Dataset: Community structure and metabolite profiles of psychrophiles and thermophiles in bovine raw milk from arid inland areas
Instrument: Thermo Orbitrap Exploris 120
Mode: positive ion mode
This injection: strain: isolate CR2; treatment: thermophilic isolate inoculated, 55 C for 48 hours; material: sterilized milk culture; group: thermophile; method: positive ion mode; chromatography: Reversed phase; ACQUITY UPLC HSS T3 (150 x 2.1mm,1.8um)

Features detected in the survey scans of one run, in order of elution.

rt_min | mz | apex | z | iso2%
5.96 | 411.2154 | 2.8e5 | 1 | -
5.96 | 329.2305 | 6.2e4 | - | -
5.96 | 389.2328 | 3.6e5 | 1 | -
5.96 | 340.3215 | 3.2e5 | 1 | -
5.96 | 358.1992 | 7.6e4 | - | -
5.96 | 357.3564 | 6.4e4 | - | -
5.96 | 322.3109 | 6.2e4 | - | -
5.97 | 620.3930 | 1.7e5 | 1 | -
5.97 | 766.3854 | 6.7e4 | - | -
5.97 | 407.8481 | 6.5e4 | - | -
5.97 | 743.3103 | 3.7e5 | 1 | -
5.97 | 209.1903 | 2.7e5 | - | -
5.97 | 738.3547 | 2.3e5 | 1 | -
5.97 | 439.1997 | 1.8e5 | - | -
5.97 | 328.3579 | 1.3e5 | - | -
5.97 | 683.2777 | 7.5e4 | - | -
5.97 | 281.1386 | 7.5e4 | - | -
5.97 | 721.3282 | 7.3e4 | - | -
5.97 | 250.2169 | 7.1e4 | - | -
5.97 | 145.0497 | 6.0e4 | - | -
5.97 | 314.3058 | 5.5e5 | 1 | -
5.97 | 851.3984 | 3.3e5 | 1 | -
5.97 | 335.2199 | 2.6e5 | - | -
5.97 | 356.3528 | 2.5e5 | - | -
5.97 | 191.1432 | 1.4e5 | - | -
5.97 | 497.3852 | 1.3e5 | - | -
5.97 | 410.3250 | 1.3e5 | - | -
5.97 | 191.1797 | 1.2e5 | - | -
5.97 | 135.0806 | 8.5e4 | - | -
5.97 | 294.6172 | 7.0e4 | - | -
5.98 | 312.3266 | 4.0e5 | - | -
5.98 | 388.3426 | 1.9e5 | - | -
5.98 | 929.4684 | 1.7e5 | 1 | -
5.98 | 448.3353 | 1.2e5 | - | -
5.98 | 408.3535 | 6.0e4 | - | -
5.98 | 183.0806 | 5.6e5 | 1 | -
5.98 | 985.5563 | 2.1e5 | 1 | -
5.98 | 637.3932 | 2.1e5 | 1 | -
5.98 | 583.2512 | 1.5e5 | - | -
5.98 | 296.1165 | 1.3e5 | - | -
